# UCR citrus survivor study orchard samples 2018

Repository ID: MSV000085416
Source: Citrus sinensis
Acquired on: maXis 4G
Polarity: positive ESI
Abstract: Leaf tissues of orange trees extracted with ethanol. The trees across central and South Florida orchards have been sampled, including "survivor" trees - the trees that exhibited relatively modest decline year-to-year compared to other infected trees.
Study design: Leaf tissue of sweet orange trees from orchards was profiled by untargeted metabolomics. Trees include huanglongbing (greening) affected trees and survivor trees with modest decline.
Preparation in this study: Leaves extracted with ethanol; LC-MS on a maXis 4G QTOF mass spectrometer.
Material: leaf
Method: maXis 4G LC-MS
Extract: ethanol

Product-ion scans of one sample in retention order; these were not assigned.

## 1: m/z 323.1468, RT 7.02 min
strong (>30%): 281.079 323.147
medium (5-30%): 183.081 255.062 282.081
weak (<5%): 125.966 129.067 135.115 145.005 149.007 153.069 175.052 179.143 187.045 193.091 194.001 201.047 213.127 214.064 220.937 225.092 229.050 239.074 243.098 243.152 249.074 256.998 261.081 265.096 276.087 277.140 285.098 285.271 294.684 299.095 321.122

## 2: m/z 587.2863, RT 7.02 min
strong (>30%): 390.179 587.288
medium (5-30%): 211.086 221.078 223.090 239.117 253.134 284.112 313.276 317.154 329.155 329.205 331.226 332.176 346.192 347.194 348.144 349.141 361.143 362.147 372.170 374.181 375.162 376.168 391.187 392.197 401.118 405.232 472.146 476.736 525.292 543.293 544.302 569.278 570.268 585.251

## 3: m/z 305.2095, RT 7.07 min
strong (>30%): 305.209
medium (5-30%): 97.101 203.184 218.168 233.157 272.068 281.077 290.079
weak (<5%): 81.070 105.068 112.992 122.101 145.047 148.993 151.096 154.942 167.106 169.087 179.046 182.977 201.111 204.189 218.995 225.116 233.086 234.048 237.023 245.954 246.188 259.098 266.097 267.032 271.050 285.041 285.186 299.884

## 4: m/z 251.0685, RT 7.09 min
strong (>30%): 251.070
medium (5-30%): 119.086 134.936 141.043 142.988 153.021 179.089 182.036 193.080 194.084 205.110 209.190 220.180 229.071 234.123 245.074

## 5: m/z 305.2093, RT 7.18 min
strong (>30%): 305.211
medium (5-30%): 303.195
weak (<5%): 83.086 121.100 136.930 145.106 158.104 158.863 163.077 182.072 187.127 188.050 215.178 230.978 244.072 246.989 248.048 254.978 259.097 261.107 267.094 273.132 274.075 275.131 281.079 284.122 289.218 290.078 295.202 303.243

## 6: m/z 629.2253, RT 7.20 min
strong (>30%): 541.207 569.202 570.208 629.225
medium (5-30%): 259.096 279.266 305.211 439.144 440.183 441.190 442.199 453.154 467.168 468.177 469.182 470.176 471.167 481.150 482.162 484.210 486.188 496.172 497.172 498.182 513.215 542.209 543.212 571.200 572.210 573.238 597.204 598.195 601.235 603.222 626.275 627.286

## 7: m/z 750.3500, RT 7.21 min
strong (>30%): 637.302 750.349
medium (5-30%): 477.230 638.306 706.357
weak (<5%): 259.097 361.197 433.166 434.168 447.181 448.190 449.199 461.197 462.204 463.213 464.213 465.219 475.212 476.247 521.219 535.228 549.251 550.264 563.263 577.279 578.285 605.279 608.272 609.268 610.309 622.272 635.296 639.317 674.340 678.370 707.359

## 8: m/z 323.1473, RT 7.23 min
strong (>30%): 281.078 323.148
medium (5-30%): 151.102 213.088 225.089 239.071 255.069 257.075 295.074 305.264
weak (<5%): 105.073 123.080 129.072 155.081 181.124 185.093 199.039 212.080 219.173 249.088 253.084 259.200 266.134 267.162 271.089 275.213 282.102 285.033 285.885 299.086 299.117 300.092 303.232 315.665 321.130 321.203

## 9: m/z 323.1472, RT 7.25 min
strong (>30%): 281.077 323.146
medium (5-30%): 211.078 227.066 282.079 299.094
weak (<5%): 83.050 121.104 133.085 149.136 150.069 163.071 182.060 182.126 186.048 187.041 198.054 199.165 213.054 214.096 224.038 229.166 241.049 243.098 247.132 252.069 255.039 274.111 276.151 277.973 281.007 281.153 285.047 292.244 294.080 305.265

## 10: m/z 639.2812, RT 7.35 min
strong (>30%): 317.206 361.237 411.104 512.263 595.248 621.268 636.442 639.279
medium (5-30%): 110.979 123.050 163.101 186.123 207.111 277.210 313.245 313.285 318.208 373.194 392.065 398.198 419.215 423.155 463.178 476.138 481.224 491.199 547.235 551.232 559.252 596.261 597.218 619.256 622.226 636.373 637.316 637.431

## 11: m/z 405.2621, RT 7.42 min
strong (>30%): 405.260
medium (5-30%): 373.089 387.249 403.133
weak (<5%): 84.081 114.969 175.118 179.106 191.129 211.068 229.001 237.109 257.147 258.051 272.061 278.146 291.154 293.213 306.082 306.140 307.193 324.116 328.095 338.084 343.929 345.235 349.215 357.055 361.076 362.060 362.254 385.262 388.113 399.210 402.753 403.191

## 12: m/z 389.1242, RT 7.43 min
strong (>30%): 389.126
medium (5-30%): 165.053 193.079 288.061 313.070 331.083 341.068 349.141 355.087 356.086 359.079 360.063 387.221
weak (<5%): 84.960 130.998 132.975 143.018 169.027 187.105 196.126 206.931 230.088 233.130 242.092 265.078 268.070 271.122 273.124 283.266 299.077 304.073 328.099 343.084 373.092 374.121 381.448

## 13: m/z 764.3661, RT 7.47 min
strong (>30%): 651.316 764.367
medium (5-30%): 85.071 316.098 431.240 447.178 449.203 461.232 462.201 463.208 463.309 476.210 477.225 535.236 549.242 559.270 563.267 577.281 579.299 610.153 624.294 625.296 643.233 652.320 653.323 717.211 720.376 745.319 747.309
weak (<5%): 445.179 461.196 475.214 578.282 618.332 652.198 761.362

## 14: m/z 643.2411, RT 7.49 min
strong (>30%): 569.204 570.206 643.242
medium (5-30%): 440.142 440.180 441.193 442.193 453.158 454.162 467.173 468.175 469.184 470.192 471.193 481.151 482.161 497.177 513.210 541.208 542.208 571.208 597.203 598.204 599.198 615.236 623.251 641.270
weak (<5%): 423.142 438.129 439.141 443.193 484.172 495.171 496.187 543.206 640.267

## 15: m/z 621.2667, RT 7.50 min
strong (>30%): 361.235 621.267
medium (5-30%): 125.988 164.983 172.042 182.971 185.129 238.143 247.931 251.123 274.939 277.098 297.130 317.192 340.221 351.099 355.032 415.977 433.203 447.212 467.406 477.993 505.227 511.259 519.244 523.250 539.999 547.239 550.249 551.234 559.016 591.202 593.271 607.254 608.269 618.354

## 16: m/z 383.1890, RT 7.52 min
strong (>30%): 175.120 383.191
medium (5-30%): 87.077 130.098 158.090 176.123 313.144 314.147 361.196
weak (<5%): 86.073 116.070 177.122 203.063 257.085 266.126 284.260 313.094 315.098 371.100 381.101 381.204 381.245

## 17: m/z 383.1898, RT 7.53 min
strong (>30%): 175.119 383.192
medium (5-30%): 116.070 130.098 131.130 176.123 245.116 313.143 361.196
weak (<5%): 87.079 159.102 229.125 243.118 257.075 309.122 317.174 361.697 362.200 381.207

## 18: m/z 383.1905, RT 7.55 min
strong (>30%): 175.120 313.145 383.189
medium (5-30%): 97.106 130.099 131.102 131.130 143.090 147.087 151.082 157.119 158.092 176.127 202.101 216.104 243.126 251.125 257.081 259.102 281.088 303.167 308.672 314.152 321.267 335.239 356.959 357.169 361.192 363.181 381.281

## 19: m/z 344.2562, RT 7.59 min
strong (>30%): 344.254
medium (5-30%): 82.073 119.086 130.078 162.043 185.007 223.037 232.085 237.159 243.170 244.179 254.109 257.072 260.105 265.207 284.069 309.071 309.114 324.154 327.089 329.050
weak (<5%): 109.105 141.053 142.999 152.967 194.865 244.882 254.846 272.044 297.221 300.911 313.137 317.122 325.259 325.311 326.069

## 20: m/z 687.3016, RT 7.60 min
strong (>30%): 361.233 669.296 687.303
medium (5-30%): 238.111 253.134 315.155 329.158 335.256 347.198 362.239 390.181 391.182 400.165 418.176 435.150 483.157 492.217 493.184 505.388 523.231 524.229 535.221 539.182 549.220 551.271 569.275 577.254 597.269 598.261 613.263 618.449 639.243 643.202 644.210 667.260 670.295

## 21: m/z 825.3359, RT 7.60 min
strong (>30%): 153.018 517.228
medium (5-30%): 154.020 197.028 219.028 223.004 225.016 231.029 256.037 259.201 287.054 315.050 316.054 317.064 335.192 365.211 391.201 449.183 456.208 483.252 499.212 513.272 518.241 519.216 529.216 542.169 559.250 565.252 643.455 680.268 763.359 823.453
weak (<5%): 154.938 164.049 465.235 541.225

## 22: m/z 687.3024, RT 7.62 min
strong (>30%): 253.132 361.232 483.165 643.204 644.207 669.288 687.301
medium (5-30%): 299.137 346.198 362.235 390.179 427.184 428.184 455.173 457.170 475.203 484.174 485.167 492.217 494.199 509.142 521.162 527.163 537.180 539.188 541.189 541.280 549.207 595.259 602.251 615.207 616.216 617.213 643.325 645.203 670.301

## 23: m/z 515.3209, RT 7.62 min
strong (>30%): 515.319
medium (5-30%): 259.100 367.182 374.158 513.269 513.768
weak (<5%): 87.933 181.050 197.080 201.034 209.018 211.031 216.080 218.107 229.049 229.079 260.098 261.082 265.045 269.107 293.055 299.120 313.271 319.105 331.164 335.185 347.242 354.273 357.146 367.084 385.195 495.348 498.312 505.782 512.813 513.374

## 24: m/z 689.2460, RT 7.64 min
strong (>30%): 643.204 644.206
medium (5-30%): 253.136 361.235 390.181 427.177 455.171 456.173 457.178 482.155 483.169 484.165 485.165 509.183 510.155 510.182 523.166 527.156 528.161 537.162 539.192 540.196 541.194 557.199 570.176 571.177 602.242 603.242 615.204 616.211 617.207 645.204 661.244 669.288 687.307 689.242

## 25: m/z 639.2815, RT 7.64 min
strong (>30%): 621.278 622.274 639.279
medium (5-30%): 218.081 225.139 265.108 273.098 276.155 367.185 388.172 411.100 440.189 445.203 458.221 461.199 462.212 475.214 480.248 483.168 486.173 501.228 513.270 523.228 524.239 539.189 547.225 548.236 549.234 566.243 575.226 591.216 592.169 608.270 609.259 623.288 637.268

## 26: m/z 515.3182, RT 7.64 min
strong (>30%): 259.098 513.276 513.766 515.321
medium (5-30%): 143.000 151.007 154.946 169.084 175.041 177.049 219.059 223.130 229.919 233.151 236.026 249.106 252.106 253.104 293.129 314.278 317.183 335.258 354.163 367.180 368.191 371.126 374.161 374.657 379.075 389.262 413.152 431.461 432.259 449.500 493.154 512.262

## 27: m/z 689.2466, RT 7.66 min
strong (>30%): 361.241 602.237 643.202 644.208 645.200 687.300
medium (5-30%): 229.091 362.236 427.176 428.161 455.164 456.176 465.183 471.132 472.177 483.180 484.176 509.187 511.184 513.146 523.162 527.160 528.156 528.207 529.157 539.143 539.202 557.203 570.180 574.193 603.242 604.219 615.206 616.225 646.222 689.254

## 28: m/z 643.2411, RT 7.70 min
strong (>30%): 395.071 599.253 641.254 643.242
medium (5-30%): 185.068 223.121 229.097 249.140 253.135 278.132 293.122 294.130 319.230 323.156 346.151 383.156 397.088 410.094 411.100 412.121 423.183 428.150 437.208 465.234 480.216 493.227 505.220 521.211 522.222 527.233 577.245 581.231 599.199 608.266 624.241 641.327

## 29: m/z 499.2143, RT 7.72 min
strong (>30%): 499.211
medium (5-30%): 81.070 83.090 151.040 158.941 162.904 164.963 182.976 184.071 187.080 190.057 192.968 197.049 200.984 209.028 210.085 218.994 237.098 239.002 251.072 257.009 259.091 317.182 325.267 333.103 364.059 373.198 411.278 423.666 447.762 453.194 471.186 481.369 496.683 497.225 497.361

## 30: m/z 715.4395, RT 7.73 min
strong (>30%): 715.445
medium (5-30%): 349.207 361.245 389.230 405.222 622.274 713.318 713.424
weak (<5%): 95.085 245.159 249.179 271.141 297.144 303.147 331.199 332.097 333.200 349.145 362.234 376.124 377.216 379.462 385.201 405.250 423.141 485.160 505.247 535.279 549.236 601.263 603.749 629.713 638.850 684.282 699.313 713.351

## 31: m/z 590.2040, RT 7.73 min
strong (>30%): 549.249 590.208
medium (5-30%): 268.059 296.092 308.095 310.106 322.106 323.109 324.119 361.237 362.240 419.178 433.200 434.207 504.248 514.113 521.256 544.149 550.256 561.164
weak (<5%): 124.049 242.043 269.065 282.075 284.123 293.100 309.095 325.125 338.106 390.182 447.175 460.228 461.201 471.209 502.170 522.247

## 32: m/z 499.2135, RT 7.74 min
strong (>30%): 164.961 317.180 471.178 499.216
medium (5-30%): 89.061 113.061 154.940 166.021 169.096 172.962 180.037 200.982 203.982 217.937 220.988 238.996 259.104 284.098 310.184 312.063 318.195 321.119 321.197 325.276 329.067 346.084 366.253 383.691 390.164 409.115 425.198 437.043 437.527 483.170 497.325 497.374

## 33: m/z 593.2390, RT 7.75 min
strong (>30%): 549.250 550.255
medium (5-30%): 324.121 419.191 433.204 448.225 461.198 475.214 479.245 521.262 535.237 551.256 553.253 590.199 591.202
weak (<5%): 259.100 268.062 290.088 308.090 403.155 404.159 405.174 406.215 420.217 421.198 432.193 434.207 476.250 493.214 507.240 510.226 522.260 525.250 526.252 554.242 593.242

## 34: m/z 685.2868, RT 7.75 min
strong (>30%): 653.262 685.286
medium (5-30%): 87.043 183.115 202.094 261.099 301.154 322.164 339.093 341.206 359.312 361.227 362.242 378.161 389.132 394.190 425.118 446.184 478.181 488.177 512.556 522.262 529.178 535.225 544.177 549.779 566.191 570.189 570.245 590.204 593.258 636.237 639.248 642.303 668.267 683.309

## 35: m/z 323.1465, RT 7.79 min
strong (>30%): 281.079 323.149
medium (5-30%): 95.084 183.078 201.090 241.053 243.131 244.070 255.068 282.086 297.113 321.205
weak (<5%): 109.101 152.067 161.059 171.027 175.037 220.058 227.062 227.111 228.044 237.090 245.130 257.066 259.807 268.058 271.098 283.080 284.047 284.223 289.249 298.097 299.077 301.035 315.058 321.231

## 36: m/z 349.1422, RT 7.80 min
strong (>30%): 349.144
medium (5-30%): 91.034 95.087 105.001 123.078 203.999 214.920 223.048 239.242 251.093 271.203 277.207 289.143 292.222 305.187 344.100 347.279
weak (<5%): 132.930 155.085 157.105 161.132 191.066 216.054 229.054 235.081 243.062 259.210 275.205 277.154 285.045 287.111 335.263 347.225

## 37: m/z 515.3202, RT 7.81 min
strong (>30%): 515.319
medium (5-30%): 85.026 93.073 95.087 133.098 139.010 149.133 157.096 177.060 179.146 206.913 212.070 216.082 219.008 219.065 229.204 259.099 260.096 286.042 298.044 308.072 323.114 342.978 347.146 350.075 355.080 367.183 383.073 392.101 402.105 449.180 449.262 465.150 478.266 495.402 512.288

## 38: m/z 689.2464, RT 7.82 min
strong (>30%): 602.238 689.249
medium (5-30%): 400.157 401.159 414.165 415.176 427.169 428.181 429.194 430.185 442.161 455.179 456.180 501.178 511.192 530.246 539.195 557.240 558.240 559.231 574.249 585.234 586.239 587.240 603.235 604.240 617.249 629.221 643.247 645.254 646.265 647.252 661.252 662.252 671.230
weak (<5%): 457.168

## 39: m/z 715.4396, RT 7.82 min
strong (>30%): 586.236 715.445
medium (5-30%): 141.050 209.065 246.069 259.098 275.200 279.160 308.177 315.038 333.176 349.202 389.234 400.153 403.228 405.227 407.231 435.162 443.166 447.154 483.122 585.249 587.137 587.232 598.267 653.259 712.251 713.367 713.415
weak (<5%): 165.161 177.102 319.152 486.236 539.195 624.295 711.341

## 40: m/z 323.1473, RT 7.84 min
strong (>30%): 281.078 323.148
medium (5-30%): 131.089 155.089 177.057 189.097 213.054 255.071 280.218 282.083 297.115 299.088
weak (<5%): 107.049 133.103 144.094 145.062 147.123 155.057 166.081 185.064 197.999 206.933 207.089 209.080 214.057 259.105 265.039 266.079 269.117 272.072 283.069 295.138 303.057 304.059 304.190 306.240
